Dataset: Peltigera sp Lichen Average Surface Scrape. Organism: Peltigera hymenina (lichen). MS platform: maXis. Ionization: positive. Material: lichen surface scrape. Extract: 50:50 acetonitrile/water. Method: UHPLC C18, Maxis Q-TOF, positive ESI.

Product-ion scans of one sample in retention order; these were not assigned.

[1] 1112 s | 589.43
119.05 7, 171.14 7, 173.08 11, 467.42 7, 586.37 6, 587.43 9, 587.51 16, 587.53 7, 589.10 7, 589.43 100

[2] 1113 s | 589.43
193.72 5, 200.84 5, 217.10 11, 300.09 4, 586.43 5, 587.41 6, 587.46 5, 587.54 6, 589.31 8, 589.42 100

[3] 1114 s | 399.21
191.76 2, 262.88 2, 265.96 2, 283.26 2, 299.16 2, 339.15 2, 397.24 2, 397.31 3, 399.21 100, 399.28 3

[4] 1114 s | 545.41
187.15 5, 366.36 5, 400.83 5, 423.24 5, 445.05 5, 517.35 6, 543.11 8, 543.38 6, 543.82 5, 545.40 100

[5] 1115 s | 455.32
184.96 10, 189.02 9, 315.17 10, 362.01 9, 385.20 10, 406.78 10, 453.40 10, 455.19 11, 455.31 100, 455.44 14

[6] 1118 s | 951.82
72.11 14, 200.95 12, 217.11 12, 226.95 28, 250.97 13, 407.16 13, 407.98 13, 659.53 12, 949.80 21, 951.82 100

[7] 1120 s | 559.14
373.10 1, 507.21 1, 526.32 1, 556.47 1, 557.42 1, 557.54 1, 558.94 1, 559.13 100, 559.38 18, 559.52 2

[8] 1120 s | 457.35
190.96 2, 260.79 2, 307.65 3, 393.21 2, 423.84 2, 438.42 3, 450.88 2, 455.31 31, 457.21 2, 457.35 100

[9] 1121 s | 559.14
373.10 1, 558.92 1, 559.13 100

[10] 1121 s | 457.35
224.13 2, 271.76 2, 275.21 3, 341.87 3, 393.22 4, 416.27 3, 417.23 3, 455.23 3, 455.31 20, 457.35 100

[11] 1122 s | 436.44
184.89 9, 283.28 12, 301.29 27, 320.88 11, 339.34 12, 357.35 100, 358.36 39, 371.17 16, 375.36 12, 436.43 21

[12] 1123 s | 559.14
148.11 1, 173.08 1, 297.12 1, 386.94 1, 551.79 1, 556.36 2, 556.46 1, 559.13 100, 559.38 22, 559.50 2

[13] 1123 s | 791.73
128.38 3, 226.95 5, 508.35 3, 539.44 3, 541.42 3, 728.91 3, 789.71 8, 791.61 3, 791.72 100, 791.87 3

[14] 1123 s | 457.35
173.03 7, 184.88 8, 190.10 8, 265.96 7, 363.39 7, 368.85 8, 455.27 19, 455.32 100, 455.44 8, 457.35 74

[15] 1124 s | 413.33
226.95 8, 248.91 8, 306.52 7, 307.49 8, 349.18 8, 371.16 8, 411.19 7, 411.28 7, 411.44 7, 413.32 100

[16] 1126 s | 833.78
125.11 29, 226.95 21, 250.17 14, 421.36 22, 461.42 39, 579.46 18, 776.70 13, 777.71 18, 778.69 15, 833.77 100

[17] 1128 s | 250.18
98.76 9, 123.04 8, 160.45 8, 163.11 8, 184.58 8, 202.56 8, 234.90 9, 248.16 11, 250.13 14, 250.18 100

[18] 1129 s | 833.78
125.11 17, 173.08 37, 226.95 34, 363.26 20, 421.35 18, 430.91 16, 461.43 20, 462.43 28, 581.49 17, 833.77 100

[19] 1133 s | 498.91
158.96 31, 218.86 12, 226.95 100, 294.94 18, 362.92 23, 430.92 12, 455.32 33, 495.91 12, 496.31 16, 499.30 13

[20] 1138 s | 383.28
70.05 4, 130.31 4, 183.29 4, 207.17 4, 277.11 4, 341.20 4, 356.03 4, 381.29 5, 383.22 5, 383.28 100

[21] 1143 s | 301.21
104.27 6, 116.02 8, 133.09 8, 197.99 6, 203.76 6, 283.17 6, 284.18 6, 301.07 6, 301.13 23, 301.21 100

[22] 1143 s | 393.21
61.90 4, 168.03 3, 185.05 4, 189.05 3, 313.16 4, 331.18 8, 372.05 3, 392.94 4, 393.21 100, 393.30 5

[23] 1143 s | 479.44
125.10 13, 221.17 26, 250.18 12, 266.16 10, 321.33 25, 421.36 18, 441.29 11, 461.43 40, 479.30 11, 479.44 100

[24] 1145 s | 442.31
85.49 31, 303.30 29, 357.04 29, 423.36 34, 439.27 43, 439.34 54, 439.38 38, 440.38 28, 442.26 45, 442.30 100

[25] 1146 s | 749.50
111.11 12, 226.95 12, 301.21 19, 367.30 12, 601.22 12, 747.68 15, 747.72 20, 749.50 100, 749.58 15, 749.68 13

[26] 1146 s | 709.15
226.95 25, 249.66 12, 362.92 17, 437.19 15, 638.47 14, 689.60 17, 705.49 11, 706.47 16, 706.55 17, 709.15 100

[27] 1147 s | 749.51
103.36 7, 158.95 6, 217.11 8, 307.93 7, 362.93 8, 519.91 6, 531.82 7, 652.61 7, 745.61 10, 749.50 100

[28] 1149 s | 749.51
129.99 9, 141.01 9, 158.97 11, 159.99 10, 226.95 19, 468.05 12, 686.46 11, 711.04 9, 745.48 15, 749.50 100

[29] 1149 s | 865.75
226.95 44, 430.91 18, 452.36 16, 453.33 28, 613.46 17, 742.65 12, 775.70 13, 861.49 17, 863.78 36, 865.74 100

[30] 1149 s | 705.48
158.96 16, 226.95 93, 362.93 39, 430.92 22, 498.90 16, 685.60 14, 701.62 17, 705.47 100, 705.60 16, 705.64 21

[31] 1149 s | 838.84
226.95 100, 265.96 16, 362.93 33, 421.36 15, 424.37 16, 498.89 16, 566.89 26, 834.77 22, 835.77 41, 836.75 31

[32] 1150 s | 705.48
158.96 23, 226.95 24, 335.22 10, 362.92 17, 430.91 36, 498.90 10, 702.61 10, 703.65 16, 705.48 100, 705.66 9

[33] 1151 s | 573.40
164.99 12, 232.97 14, 262.69 13, 401.26 13, 437.19 14, 447.24 12, 570.37 11, 571.40 14, 573.40 100, 573.70 15

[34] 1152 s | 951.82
158.97 15, 217.10 16, 226.95 19, 236.58 14, 294.94 16, 437.19 16, 461.43 15, 549.74 14, 816.89 15, 951.82 100

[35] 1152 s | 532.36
173.08 19, 226.95 22, 512.43 26, 529.37 26, 529.45 21, 530.36 16, 530.45 37, 530.68 13, 532.35 100, 532.45 14

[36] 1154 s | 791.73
226.95 4, 294.94 2, 379.31 3, 725.57 2, 789.02 2, 789.54 2, 789.62 3, 789.72 3, 791.54 3, 791.72 100

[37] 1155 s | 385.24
244.40 10, 279.14 9, 287.10 10, 328.23 14, 344.19 9, 356.31 10, 383.26 18, 383.31 34, 385.23 100, 385.29 9

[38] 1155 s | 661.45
59.57 6, 172.09 8, 307.27 7, 354.33 11, 505.44 8, 643.59 9, 645.61 14, 659.49 7, 661.45 100, 661.60 15

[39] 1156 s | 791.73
226.95 4, 379.32 3, 427.28 2, 455.30 2, 633.61 2, 787.61 2, 789.64 3, 789.71 4, 791.58 3, 791.72 100

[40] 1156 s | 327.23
128.77 6, 198.13 7, 230.18 8, 230.87 7, 237.11 6, 261.12 9, 288.82 7, 325.18 8, 325.32 7, 327.23 100

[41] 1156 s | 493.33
140.45 11, 193.69 10, 248.95 9, 274.12 9, 431.02 9, 432.43 9, 455.31 13, 477.42 9, 493.33 100, 493.42 11

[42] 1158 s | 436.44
283.28 10, 284.28 9, 301.28 19, 302.29 10, 339.34 30, 357.35 100, 358.35 35, 413.41 20, 421.36 13, 436.44 14

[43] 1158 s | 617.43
173.07 11, 218.10 9, 565.47 7, 593.49 8, 615.49 13, 615.55 9, 615.59 10, 617.15 10, 617.42 100, 617.55 9

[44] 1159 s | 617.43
124.12 7, 173.08 13, 217.10 8, 571.42 10, 614.44 8, 615.48 8, 615.56 21, 617.42 100, 617.54 8, 617.57 18

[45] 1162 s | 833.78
226.95 32, 430.91 16, 461.43 30, 462.43 19, 702.87 14, 776.70 14, 777.70 22, 778.71 17, 831.75 14, 833.77 100

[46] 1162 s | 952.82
209.01 27, 226.95 36, 265.96 23, 321.33 29, 322.32 17, 430.92 21, 845.74 20, 949.76 21, 952.81 100, 952.95 21

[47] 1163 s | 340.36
103.41 6, 108.51 7, 135.00 7, 144.14 6, 181.37 6, 228.23 7, 290.47 7, 315.72 7, 340.36 100, 340.43 8

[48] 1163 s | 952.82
189.64 18, 226.95 39, 262.18 17, 294.93 28, 321.33 31, 463.32 28, 539.40 26, 827.72 22, 893.72 18, 952.82 100

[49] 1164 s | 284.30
119.68 8, 150.08 7, 176.04 7, 201.35 8, 217.10 17, 219.04 7, 234.53 7, 263.89 7, 264.61 8, 284.29 100

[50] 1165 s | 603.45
145.60 13, 173.08 17, 197.97 17, 226.95 16, 227.95 15, 362.93 13, 401.94 15, 601.47 13, 601.52 13, 603.45 100

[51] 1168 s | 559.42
78.15 8, 162.95 9, 304.18 9, 354.89 9, 367.63 8, 425.89 10, 458.31 8, 513.41 8, 559.41 100, 559.50 22

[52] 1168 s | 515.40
150.13 6, 155.22 6, 158.96 7, 164.91 6, 244.57 7, 373.01 6, 379.92 6, 495.42 6, 509.55 6, 515.39 100

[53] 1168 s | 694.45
106.95 10, 158.96 10, 226.95 26, 333.94 10, 490.92 10, 679.21 10, 691.46 13, 691.64 11, 692.50 15, 694.44 100

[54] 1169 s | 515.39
226.95 15, 240.11 8, 262.14 9, 419.22 8, 431.27 8, 453.79 7, 495.39 8, 513.38 9, 515.30 8, 515.39 100

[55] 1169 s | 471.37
119.01 10, 129.98 15, 197.98 14, 265.96 19, 303.08 11, 381.65 10, 387.22 10, 467.82 10, 469.33 22, 471.36 100

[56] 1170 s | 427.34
54.44 12, 190.68 13, 216.12 12, 226.95 69, 253.89 12, 385.24 20, 425.32 12, 427.20 12, 427.29 36, 427.34 100

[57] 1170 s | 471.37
200.95 5, 265.96 12, 337.14 4, 468.92 6, 469.33 28, 470.97 7, 471.11 4, 471.24 4, 471.37 100, 471.63 4

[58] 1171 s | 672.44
226.95 51, 265.96 32, 362.93 17, 430.92 16, 537.91 21, 657.62 27, 669.57 17, 670.45 17, 670.60 31, 672.43 100

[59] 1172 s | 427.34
158.96 7, 201.13 3, 202.72 3, 225.16 3, 226.95 31, 280.88 3, 363.25 4, 385.23 14, 386.24 4, 427.34 100

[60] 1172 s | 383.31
132.85 5, 154.64 4, 177.95 4, 207.32 5, 213.17 5, 264.59 5, 301.21 5, 365.38 4, 375.82 5, 383.31 100

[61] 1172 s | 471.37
135.00 8, 173.08 7, 226.95 19, 265.96 20, 271.09 7, 394.40 8, 455.35 7, 469.33 29, 471.12 11, 471.37 100

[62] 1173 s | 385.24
149.14 5, 172.12 4, 377.38 4, 383.31 100, 383.72 4, 385.18 10, 385.23 61, 385.31 13

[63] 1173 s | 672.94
158.96 28, 217.11 26, 226.95 53, 265.96 28, 316.27 31, 430.91 26, 537.89 26, 670.60 35, 672.60 29, 672.93 100

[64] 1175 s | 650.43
226.95 20, 243.94 11, 362.92 15, 447.90 13, 491.44 12, 512.47 9, 647.44 23, 648.44 10, 650.42 100, 650.59 13

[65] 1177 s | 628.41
353.25 16, 411.88 14, 420.87 15, 593.16 14, 610.54 14, 624.64 14, 625.49 17, 626.44 15, 628.41 100, 628.58 22

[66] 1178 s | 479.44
225.14 9, 321.32 12, 355.32 10, 421.36 29, 441.30 63, 442.29 17, 461.42 41, 462.43 19, 476.41 11, 479.44 100

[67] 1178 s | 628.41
173.09 7, 226.95 10, 294.93 11, 352.88 10, 500.50 6, 585.42 8, 625.94 8, 628.41 100, 628.53 12, 628.75 7

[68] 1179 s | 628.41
122.10 11, 230.08 9, 250.94 9, 350.72 12, 560.90 9, 574.49 11, 628.04 10, 628.33 12, 628.40 100, 628.59 19

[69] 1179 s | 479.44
225.14 12, 321.32 17, 421.36 21, 441.30 89, 442.30 33, 461.37 13, 461.43 57, 462.43 37, 477.41 14, 479.43 100

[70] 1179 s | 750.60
125.10 11, 143.58 10, 158.96 11, 226.95 18, 264.25 10, 265.96 13, 441.30 100, 442.30 64, 442.88 11, 446.96 13

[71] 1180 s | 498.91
158.96 35, 189.94 12, 226.95 100, 227.95 16, 294.94 19, 362.92 15, 409.93 12, 441.30 11, 442.30 13, 497.37 18

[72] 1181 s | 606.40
173.08 8, 226.95 9, 265.96 14, 336.93 10, 401.93 11, 469.93 12, 603.42 12, 603.55 9, 604.43 10, 606.40 100

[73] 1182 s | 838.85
158.96 21, 173.08 21, 226.95 100, 423.34 13, 430.93 25, 566.89 27, 634.87 18, 834.76 17, 835.79 29, 836.79 17

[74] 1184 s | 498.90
135.22 9, 158.96 18, 159.42 9, 189.08 8, 226.95 100, 227.95 10, 294.93 19, 430.56 9, 455.32 9, 497.31 8

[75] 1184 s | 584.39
126.36 7, 158.96 11, 173.07 8, 226.95 25, 265.95 7, 447.90 12, 562.50 8, 581.86 8, 584.38 100, 584.59 7

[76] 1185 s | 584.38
158.96 5, 226.95 18, 274.10 4, 309.98 4, 446.89 7, 447.90 7, 541.84 5, 573.40 4, 581.90 4, 584.38 100

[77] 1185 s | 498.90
158.96 16, 226.95 100, 227.96 9, 228.95 7, 362.92 11, 430.91 12, 441.29 13, 467.34 6, 496.30 14, 497.25 8

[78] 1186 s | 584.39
108.95 8, 226.95 15, 242.93 11, 242.95 8, 383.19 13, 582.41 13, 584.31 9, 584.38 100, 584.55 10, 584.70 9

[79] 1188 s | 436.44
207.52 11, 252.88 13, 301.29 16, 315.30 10, 339.34 26, 357.35 100, 358.35 13, 359.35 11, 375.36 11, 436.43 30

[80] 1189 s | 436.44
216.54 9, 283.28 20, 284.28 11, 301.30 26, 302.29 12, 339.34 32, 340.35 16, 357.35 100, 358.36 28, 436.44 13

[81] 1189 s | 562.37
158.96 16, 226.95 22, 272.97 7, 362.93 12, 430.91 11, 551.38 9, 559.38 6, 559.88 6, 560.38 9, 562.37 100

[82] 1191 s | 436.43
297.30 14, 301.29 20, 315.31 18, 339.34 27, 340.35 12, 357.35 100, 358.36 49, 359.36 18, 414.42 13, 436.43 19

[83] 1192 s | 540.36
158.96 9, 226.95 10, 265.96 11, 320.68 6, 322.75 7, 441.30 17, 469.34 7, 516.08 6, 537.82 6, 540.35 100

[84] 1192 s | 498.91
158.96 24, 224.45 7, 226.95 100, 294.94 11, 362.93 31, 430.91 14, 441.30 10, 449.04 8, 456.32 7, 496.34 7

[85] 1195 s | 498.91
158.96 56, 226.95 100, 227.96 18, 294.93 14, 362.93 25, 413.31 10, 430.92 16, 455.31 19, 456.40 10, 496.33 19

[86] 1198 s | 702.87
158.96 43, 226.95 100, 294.93 12, 362.92 16, 430.92 68, 498.89 30, 566.89 25, 634.88 18, 655.13 15, 656.12 15

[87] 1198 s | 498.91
158.97 14, 160.97 10, 226.68 8, 226.95 100, 227.95 10, 294.94 11, 362.93 18, 496.33 62, 496.83 34, 497.34 18

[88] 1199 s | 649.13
158.96 20, 173.07 8, 226.95 30, 362.93 14, 430.90 9, 447.92 10, 646.58 8, 647.44 15, 647.51 8, 649.13 100

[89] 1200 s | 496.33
158.96 23, 226.95 100, 294.94 12, 359.28 6, 362.93 33, 363.93 7, 430.92 12, 477.46 7, 485.35 9, 496.33 56

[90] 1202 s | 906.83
226.95 100, 294.93 13, 362.92 14, 430.91 22, 498.91 22, 566.89 21, 634.87 27, 770.85 19, 838.80 17, 904.84 15

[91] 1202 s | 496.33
158.96 38, 226.95 100, 294.94 22, 362.91 25, 430.91 18, 459.42 9, 494.28 8, 494.42 9, 496.32 40, 496.45 9

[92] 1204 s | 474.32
130.00 10, 144.58 10, 158.96 14, 200.95 10, 270.97 10, 341.84 12, 471.32 15, 471.84 11, 474.21 11, 474.31 100

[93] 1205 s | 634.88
158.96 37, 226.95 79, 362.93 85, 430.91 100, 431.92 18, 498.90 36, 566.87 14, 566.90 13, 632.44 14, 633.15 24

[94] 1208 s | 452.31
103.47 13, 104.37 9, 168.00 9, 176.11 10, 267.73 9, 285.22 13, 292.00 12, 306.88 9, 318.21 17, 452.30 100

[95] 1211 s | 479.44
114.32 11, 282.90 12, 321.33 17, 322.32 13, 350.89 12, 421.35 24, 441.29 13, 461.42 44, 462.43 23, 479.44 100

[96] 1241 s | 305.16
54.59 9, 132.95 9, 208.88 12, 227.88 11, 252.88 12, 262.85 11, 263.90 9, 280.87 10, 280.90 11, 305.15 100
